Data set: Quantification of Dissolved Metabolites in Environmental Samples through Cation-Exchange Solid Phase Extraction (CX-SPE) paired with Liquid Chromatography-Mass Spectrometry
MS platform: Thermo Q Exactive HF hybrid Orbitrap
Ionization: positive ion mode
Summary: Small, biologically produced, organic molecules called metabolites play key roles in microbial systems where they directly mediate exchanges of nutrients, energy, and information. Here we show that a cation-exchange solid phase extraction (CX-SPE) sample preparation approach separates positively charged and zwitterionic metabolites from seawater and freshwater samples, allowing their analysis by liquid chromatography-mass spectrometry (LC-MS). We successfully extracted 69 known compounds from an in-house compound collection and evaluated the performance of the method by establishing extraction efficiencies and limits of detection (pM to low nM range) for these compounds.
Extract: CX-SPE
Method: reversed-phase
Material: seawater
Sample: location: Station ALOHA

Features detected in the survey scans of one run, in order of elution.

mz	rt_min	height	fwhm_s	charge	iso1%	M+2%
272.186	7.90	2.1e5	3	-	-	-
300.217	7.90	1.0e5	4	-	-	-
447.347	7.91	1.3e5	2	-	-	-
99.532	7.91	9.3e4	32	-	-	-
260.201	7.91	2.3e5	4	1	19	-
222.565	7.92	2.5e5	3	2	26	-
300.123	7.92	2.0e5	3	1	19	-
237.091	7.92	1.6e5	3	-	-	-
299.128	7.92	1.0e5	7	-	-	-
126.990	7.92	6.9e4	115	-	-	-
237.131	7.92	1.4e5	12	-	-	-
231.102	7.92	1.2e5	12	-	-	-
262.238	7.92	7.7e4	12	-	-	-
185.576	7.92	6.9e4	5	-	-	-
172.170	7.93	3.6e5	3	-	-	-
182.009	7.93	1.2e5	4	-	-	-
241.089	7.93	9.8e4	3	-	-	-
364.191	7.94	8.9e4	6	1	36	-
186.185	7.94	1.9e5	4	-	-	-
287.106	7.94	1.8e5	3	-	-	-
315.138	7.94	1.3e5	3	-	-	-
201.550	7.94	8.1e4	5	-	-	-
227.090	7.94	7.7e4	5	-	-	-
285.127	7.94	7.6e4	5	-	-	-
282.113	7.95	1.9e5	3	-	-	-
189.091	7.95	1.6e5	8	-	-	-
350.074	7.95	7.5e4	5	-	-	-
439.122	7.95	7.5e4	3	-	-	-
198.185	7.95	1.2e5	5	-	-	-
152.143	7.95	8.0e4	3	-	-	-
446.110	7.96	8.9e4	3	-	-	-
182.599	7.96	8.4e4	3	-	-	-
180.175	7.96	7.5e4	5	-	-	-
289.249	7.96	2.3e5	4	1	15	-
266.173	7.96	2.0e5	4	-	-	-
189.128	7.96	1.2e5	4	-	-	-
331.133	7.96	1.2e5	5	-	-	-
323.204	7.96	8.6e4	3	-	-	-
384.181	7.97	8.0e4	5	-	-	-
261.113	7.97	1.9e5	3	-	-	-
306.026	7.97	1.0e5	6	-	-	-
292.223	7.98	3.6e5	3	1	13	-
281.118	7.98	9.7e4	3	-	-	-
232.191	7.98	7.2e4	9	-	-	-
225.544	7.98	1.8e5	3	-	-	-
351.160	7.98	1.1e5	3	-	-	-
196.597	7.98	1.1e5	3	-	-	-
213.149	7.98	9.6e4	3	-	-	-
231.159	7.99	3.0e5	3	1	14	-
176.083	7.99	1.5e5	2	-	-	-
130.086	7.99	1.1e5	4	-	-	-
197.154	7.99	8.3e4	4	-	-	-
167.143	7.99	7.4e4	3	-	-	-
255.138	7.99	1.2e5	3	-	-	-
116.002	8.00	1.7e5	133	-	-	-
190.050	8.01	1.8e5	5	-	-	-
249.112	8.01	1.2e5	6	-	-	-
245.079	8.01	2.7e5	5	-	-	-
268.155	8.01	1.6e5	4	-	-	-
261.185	8.02	1.6e5	3	-	-	-
225.058	8.02	1.0e5	3	-	-	-
192.565	8.02	1.4e5	5	-	-	-
124.041	8.02	1.2e5	4	-	-	-
178.991	8.02	7.4e4	227	-	-	-
439.122	8.03	1.3e5	3	-	-	-
222.092	8.03	8.2e4	3	-	-	-
319.133	8.03	7.2e4	6	-	-	-
179.107	8.03	2.6e5	4	1	14	-
223.076	8.03	1.4e5	4	-	-	-
484.180	8.03	1.2e5	4	1	30	-
241.086	8.03	1.1e5	4	-	-	-
421.049	8.04	1.4e5	9	-	-	-
449.142	8.04	1.0e5	5	-	-	-
278.085	8.04	9.8e4	3	-	-	-
287.092	8.04	8.7e4	3	-	-	-
546.126	8.04	7.0e4	3	-	-	-
467.153	8.04	2.9e5	4	1	33	-
306.116	8.04	1.4e5	3	-	-	-
247.169	8.04	7.6e4	4	-	-	-
283.040	8.04	7.6e4	4	-	-	-
261.058	8.05	1.3e5	3	-	-	-
177.127	8.05	1.0e5	3	-	-	-
267.102	8.06	1.9e5	4	1	26	-
215.164	8.06	1.4e5	3	-	-	-
203.060	8.06	1.3e5	3	2	29	-
102.092	8.06	2.5e5	115	-	-	-
187.546	8.06	1.8e5	5	-	-	-
219.048	8.06	1.7e5	4	-	-	-
249.091	8.06	1.4e5	3	-	-	-
211.054	8.06	8.9e4	3	-	-	-
221.096	8.06	7.8e4	3	-	-	-
222.510	8.06	7.7e4	15	-	-	-
303.159	8.06	6.8e4	29	-	-	-
239.107	8.07	1.3e5	3	-	-	-
229.123	8.08	2.0e5	4	-	-	-
124.041	8.08	1.3e5	4	-	-	-
276.196	8.09	4.2e5	3	1	20	-
271.097	8.09	7.0e4	4	-	-	-
252.244	8.09	1.9e5	10	-	-	-
255.138	8.09	1.4e5	3	-	-	-
258.185	8.09	1.0e5	3	-	-	-
253.086	8.09	1.0e5	4	-	-	-
331.191	8.09	1.0e5	4	-	-	-
235.075	8.10	9.8e4	3	-	-	-
478.151	8.10	8.2e4	4	-	-	-
225.091	8.10	1.3e5	10	-	-	-
284.128	8.11	9.0e4	15	-	-	-
279.105	8.12	8.0e4	5	-	-	-
225.544	8.12	1.3e5	3	-	-	-
281.999	8.12	1.2e5	3	-	-	-
267.207	8.12	6.9e4	17	-	-	-
255.102	8.13	3.3e5	3	1	14	-
271.133	8.13	2.2e5	3	1	21	-
94.547	8.13	9.5e4	47	-	-	-
336.160	8.14	7.0e4	6	-	-	-
245.118	8.15	3.1e5	4	1	21	-
278.175	8.15	2.1e5	3	-	-	-
98.513	8.15	3.6e5	273	-	-	-
275.128	8.15	2.4e5	3	1	16	-
175.112	8.15	1.4e5	3	-	-	-
222.511	8.16	7.2e4	9	-	-	-
285.149	8.16	1.3e5	4	-	-	-
220.597	8.16	1.2e5	3	2	28	-
184.003	8.16	1.2e5	368	-	-	-
279.159	8.16	1.1e5	5	-	-	-
263.128	8.16	9.5e4	5	-	-	-
167.999	8.17	1.0e5	197	-	-	-
229.144	8.17	6.9e4	3	-	-	-
267.138	8.18	2.7e5	3	1	16	-
239.164	8.18	1.3e5	3	-	-	-
199.169	8.18	7.1e4	4	-	-	-
237.131	8.18	1.5e5	4	-	-	-
181.090	8.18	1.5e5	35	-	-	-
183.140	8.18	7.9e4	26	-	-	-
256.191	8.18	7.0e4	3	-	-	-
124.041	8.19	1.2e5	9	-	-	-
191.107	8.19	4.1e5	4	1	12	-
433.147	8.19	1.1e5	4	-	-	-
315.149	8.19	9.4e4	13	-	-	-
468.185	8.20	1.0e5	5	1	40	-
187.546	8.20	1.8e5	4	2	21	-
257.081	8.22	1.1e5	4	-	-	-
266.212	8.22	9.1e4	3	-	-	-
297.112	8.23	3.7e5	3	1	20	-
440.153	8.23	1.8e5	2	1	19	-
201.091	8.23	1.3e5	6	-	-	-
200.570	8.23	1.1e5	3	-	-	-
229.573	8.23	9.4e4	3	-	-	-
423.127	8.23	8.4e4	3	-	-	-
350.142	8.23	7.6e4	4	-	-	-
279.102	8.23	3.2e5	3	1	21	-
221.084	8.23	7.4e4	3	-	-	-
251.107	8.24	1.3e5	3	-	-	-
292.133	8.24	7.1e4	4	-	-	-
188.564	8.26	4.5e5	3	-	-	-
187.112	8.26	9.3e4	4	-	-	-
323.204	8.27	1.4e5	4	-	-	-
233.154	8.28	1.0e5	5	-	-	-
235.170	8.28	1.0e5	12	-	-	-
331.154	8.28	7.9e4	8	-	-	-
223.112	8.28	1.5e5	3	-	-	-
124.041	8.29	1.3e5	13	-	-	-
209.096	8.29	2.2e5	3	1	16	-
448.249	8.29	9.6e4	3	-	-	-
371.233	8.29	7.8e4	5	-	-	-
158.986	8.30	7.1e4	408	-	-	-
319.133	8.30	2.9e5	4	1	31	-
257.168	8.30	1.1e5	17	-	-	-
300.160	8.30	1.0e5	4	-	-	-
316.155	8.30	9.7e4	4	-	-	-
287.106	8.30	8.1e4	3	-	-	-
277.084	8.30	6.9e4	3	-	-	-
351.159	8.31	7.9e4	3	-	-	-
208.568	8.31	1.3e5	4	2	26	-
272.128	8.31	1.0e5	4	-	-	-
231.138	8.31	9.8e4	32	-	-	-
143.107	8.32	3.2e5	3	-	-	-
196.597	8.32	1.4e5	3	-	-	-
188.055	8.32	1.3e5	3	2	30	-
189.091	8.32	1.8e5	4	-	-	-
261.112	8.32	1.3e5	3	-	-	-
421.049	8.32	6.8e4	5	-	-	-
142.034	8.33	1.5e5	184	-	-	-
225.544	8.33	6.9e4	3	-	-	-
281.117	8.34	1.3e5	6	-	-	-
243.138	8.35	9.6e4	12	-	-	-
243.102	8.35	9.5e4	10	-	-	-
341.244	8.35	8.1e4	8	-	-	-
301.144	8.36	9.2e4	11	-	-	-
275.164	8.37	2.3e5	6	-	-	-
440.153	8.37	2.2e5	3	1	35	-
423.126	8.37	1.4e5	2	1	31	-
420.166	8.37	1.3e5	6	1	21	-
460.195	8.37	1.0e5	10	-	-	-
247.097	8.37	6.8e4	4	-	-	-
222.511	8.38	7.4e4	15	-	-	-
412.067	8.38	7.0e4	6	-	-	-
397.090	8.38	8.9e4	6	-	-	-
111.021	8.39	4.2e5	20	-	-	-
392.134	8.39	2.7e5	6	1	17	-
299.143	8.39	1.7e5	3	-	-	-
261.092	8.39	1.5e5	3	-	-	-
280.137	8.39	1.3e5	3	-	-	-
180.059	8.39	9.4e4	3	-	-	-
201.570	8.39	9.3e4	3	-	-	-
192.583	8.40	1.4e5	2	-	-	-
364.089	8.40	1.4e5	3	-	-	-
208.558	8.40	1.2e5	3	2	42	-
251.074	8.40	1.0e5	3	-	-	-
221.085	8.40	1.6e5	3	-	-	-
241.106	8.41	2.3e5	3	-	-	-
305.117	8.41	2.0e5	3	1	23	-
323.128	8.41	7.8e4	3	-	-	-
265.180	8.41	7.2e4	3	-	-	-
247.133	8.42	2.6e5	4	1	15	-
179.107	8.42	1.9e5	3	-	-	-
272.128	8.42	8.3e4	3	-	-	-
281.175	8.42	7.3e4	5	-	-	-
174.602	8.43	6.8e4	7	-	-	-
250.178	8.43	2.6e5	9	-	-	-
315.159	8.43	1.1e5	6	-	-	-
273.112	8.43	8.0e4	9	-	-	-
263.147	8.43	7.7e4	3	-	-	-
255.105	8.44	1.8e5	3	-	-	-
95.086	8.44	7.6e4	11	-	-	-
267.102	8.45	3.0e5	3	1	23	-
203.060	8.45	1.2e5	3	-	-	-
193.159	8.45	1.0e5	10	-	-	-
305.175	8.45	8.3e4	5	-	-	-
273.254	8.46	3.2e5	8	1	16	-
211.169	8.46	1.1e5	9	-	-	-
229.199	8.46	2.9e5	9	-	-	-
188.564	8.47	4.2e5	7	-	-	-
314.175	8.47	2.1e5	3	1	25	-
291.099	8.47	1.3e5	3	-	-	-
215.576	8.47	1.3e5	3	-	-	-
252.244	8.47	1.3e5	10	-	-	-
293.121	8.47	1.1e5	5	-	-	-
152.036	8.47	8.1e4	261	-	-	-
245.117	8.47	2.2e5	4	1	19	-
285.149	8.47	1.9e5	3	1	16	-
285.112	8.47	7.3e4	9	-	-	-
354.170	8.48	7.1e4	4	-	-	-
186.555	8.49	9.9e4	3	-	-	-
319.133	8.49	1.2e5	6	-	-	-
124.041	8.49	1.1e5	5	-	-	-
207.560	8.50	7.3e4	2	-	-	-
201.127	8.50	1.4e5	3	-	-	-
228.073	8.50	7.6e4	2	-	-	-
470.233	8.51	8.2e4	6	-	-	-
253.086	8.51	1.3e5	4	-	-	-
281.117	8.52	1.4e5	6	-	-	-
331.133	8.52	1.3e5	4	-	-	-
275.074	8.52	1.0e5	2	-	-	-
105.034	8.52	9.8e4	3	-	-	-
172.170	8.53	3.7e5	3	1	11	-
188.055	8.53	8.2e4	4	-	-	-
208.568	8.55	1.1e5	5	-	-	-
126.006	8.55	7.1e4	4	-	-	-
201.560	8.55	7.4e4	8	-	-	-
191.107	8.56	3.2e5	6	1	13	-
259.076	8.57	7.2e4	3	-	-	-
199.169	8.58	9.6e4	4	-	-	-
345.170	8.59	7.2e4	7	-	-	-
311.186	8.59	3.4e5	4	1	18	-
284.041	8.59	3.3e5	12	-	-	-
297.112	8.59	1.2e5	4	-	-	-
155.991	8.59	8.0e4	268	-	-	-
376.270	8.60	2.3e5	4	1	20	-
295.227	8.60	1.7e5	6	1	21	-
217.122	8.60	1.6e5	5	-	-	-
271.003	8.60	1.2e5	10	-	-	-
101.985	8.60	1.2e5	244	-	-	-
287.164	8.60	1.1e5	5	-	-	-
277.216	8.60	1.0e5	5	-	-	-
325.144	8.60	7.0e4	4	-	-	-
279.102	8.60	1.0e5	4	-	-	-
279.138	8.61	7.2e4	3	-	-	-
188.564	8.62	4.0e5	5	-	-	-
183.091	8.62	9.4e4	3	-	-	-
227.164	8.62	7.2e4	3	-	-	-
203.605	8.62	1.0e5	3	-	-	-
259.133	8.63	2.4e5	6	-	-	-
245.175	8.63	1.9e5	3	1	16	22
94.546	8.63	1.3e5	65	-	-	-
124.041	8.63	1.3e5	15	-	-	-
365.175	8.63	8.8e4	3	-	-	-
335.128	8.64	7.8e4	4	-	-	-
209.987	8.65	6.9e4	37	-	-	-
450.140	8.65	2.7e5	5	1	27	-
478.171	8.65	1.5e5	6	1	32	-
455.095	8.65	8.3e4	5	-	-	-
201.589	8.66	7.5e4	3	-	-	-
299.128	8.67	7.9e4	5	-	-	-
222.513	8.68	6.9e4	6	-	-	-
415.191	8.69	1.2e5	3	-	-	-
239.098	8.69	8.9e4	2	-	-	-
277.180	8.70	3.4e5	3	1	18	-
199.094	8.70	1.5e5	3	2	30	-
262.144	8.70	1.0e5	3	-	-	-
281.175	8.70	1.0e5	3	-	-	-
273.185	8.70	9.8e4	4	-	-	-
374.165	8.70	9.4e4	3	-	-	-
341.117	8.70	7.5e4	3	-	-	-
228.612	8.70	6.9e4	2	-	-	-
219.607	8.70	2.4e5	3	2	31	-
111.537	8.70	8.4e4	44	-	-	-
265.086	8.70	7.6e4	3	-	-	-
222.512	8.71	8.9e4	22	-	-	-
418.238	8.71	7.1e4	6	-	-	-
319.191	8.71	6.9e4	7	-	-	-
295.097	8.71	6.8e4	9	-	-	-
183.081	8.71	2.0e5	3	-	-	-
180.066	8.71	1.8e5	3	-	-	-
464.034	8.71	8.8e4	3	-	-	-
402.063	8.71	7.7e4	2	-	-	-
294.589	8.72	3.1e5	2	2	38	-
238.123	8.72	2.3e5	3	1	16	-
197.060	8.72	2.3e5	3	2	17	-
209.060	8.72	2.0e5	3	-	-	-
334.075	8.72	1.8e5	3	-	-	-
200.579	8.72	1.6e5	3	-	-	-
125.038	8.72	1.5e5	265	-	-	-
274.082	8.72	1.5e5	3	2	33	-
196.041	8.72	1.5e5	3	-	-	-
229.081	8.72	1.2e5	2	1	28	-
339.054	8.72	1.0e5	3	-	-	-
318.110	8.72	9.8e4	3	-	-	-
354.207	8.72	8.2e4	3	-	-	-
547.143	8.72	7.4e4	2	-	-	-
294.596	8.72	1.6e5	3	-	-	-
222.514	8.72	8.6e4	6	-	-	-
210.564	8.72	8.2e4	3	-	-	-
216.554	8.72	8.0e4	3	-	-	-
234.149	8.72	7.5e4	3	-	-	-
229.123	8.72	7.3e4	5	-	-	-
299.066	8.72	7.2e4	3	-	-	-
194.554	8.73	1.7e5	3	-	-	-
281.117	8.73	1.6e5	4	1	19	-
283.133	8.73	1.5e5	4	-	-	-
343.296	8.73	1.3e5	3	-	-	-
275.128	8.73	1.3e5	5	-	-	-
233.117	8.73	1.3e5	3	-	-	-
301.122	8.73	7.0e4	3	-	-	-
265.123	8.73	1.6e5	3	-	-	-
327.123	8.74	8.5e4	6	-	-	-
261.149	8.74	2.1e5	4	1	16	-
188.564	8.76	4.4e5	6	-	-	-
227.136	8.76	3.2e5	3	2	41	-
297.243	8.76	3.1e5	3	1	18	-
279.232	8.76	3.0e5	3	1	12	-
245.117	8.76	1.6e5	4	-	-	-
315.253	8.76	1.0e5	3	-	-	-
355.246	8.76	9.0e4	3	-	-	-
239.070	8.76	1.7e5	3	-	-	-
251.107	8.76	8.2e4	4	-	-	-
167.070	8.77	3.5e5	5	1	8	-
149.060	8.77	1.0e5	8	-	-	-
196.052	8.77	8.1e4	3	-	-	-
292.191	8.77	2.2e5	3	1	22	-
187.047	8.77	1.9e5	3	-	-	-
335.128	8.77	1.2e5	3	-	-	-
332.060	8.77	1.1e5	3	-	-	-
373.086	8.78	4.3e5	3	1	26	-
105.034	8.78	8.5e4	4	-	-	-
295.133	8.79	1.2e5	9	-	-	-
98.995	8.79	1.2e5	202	-	-	-
368.259	8.79	1.1e5	6	1	32	-
215.594	8.79	2.8e5	3	-	-	-
232.551	8.79	8.0e4	3	-	-	-
195.081	8.80	1.1e5	6	-	-	-
353.215	8.80	1.0e5	3	-	-	-
235.112	8.81	1.7e5	4	-	-	-
342.192	8.81	9.4e4	3	-	-	-
447.347	8.81	6.9e4	9	-	-	-
275.278	8.81	1.4e5	8	-	-	-
124.041	8.83	1.1e5	4	-	-	-
188.564	8.83	3.9e5	5	-	-	-
247.170	8.84	7.2e4	4	-	-	-
314.139	8.84	7.1e4	4	-	-	-
399.211	8.84	1.4e5	3	1	30	-
387.108	8.84	1.1e5	3	-	-	-
279.102	8.84	1.1e5	3	-	-	-
303.069	8.85	9.6e4	3	-	-	-
325.051	8.85	8.6e4	3	-	-	-
320.095	8.85	8.4e4	3	-	-	-
331.191	8.86	1.4e5	6	-	-	-
348.127	8.86	1.3e5	3	-	-	-
188.564	8.87	4.1e5	3	-	-	-
194.554	8.87	1.3e5	4	-	-	-
253.126	8.87	1.0e5	4	-	-	-
249.131	8.87	1.9e5	3	1	19	-
230.248	8.87	1.1e5	8	-	-	-
271.097	8.88	1.4e5	3	1	26	-
271.133	8.88	1.1e5	4	-	-	-
216.097	8.92	1.4e5	194	-	-	-
215.576	8.92	7.6e4	4	-	-	-
188.564	8.93	3.9e5	2	-	-	-
251.107	8.93	3.0e5	3	1	19	-
339.153	8.93	1.8e5	6	1	27	-
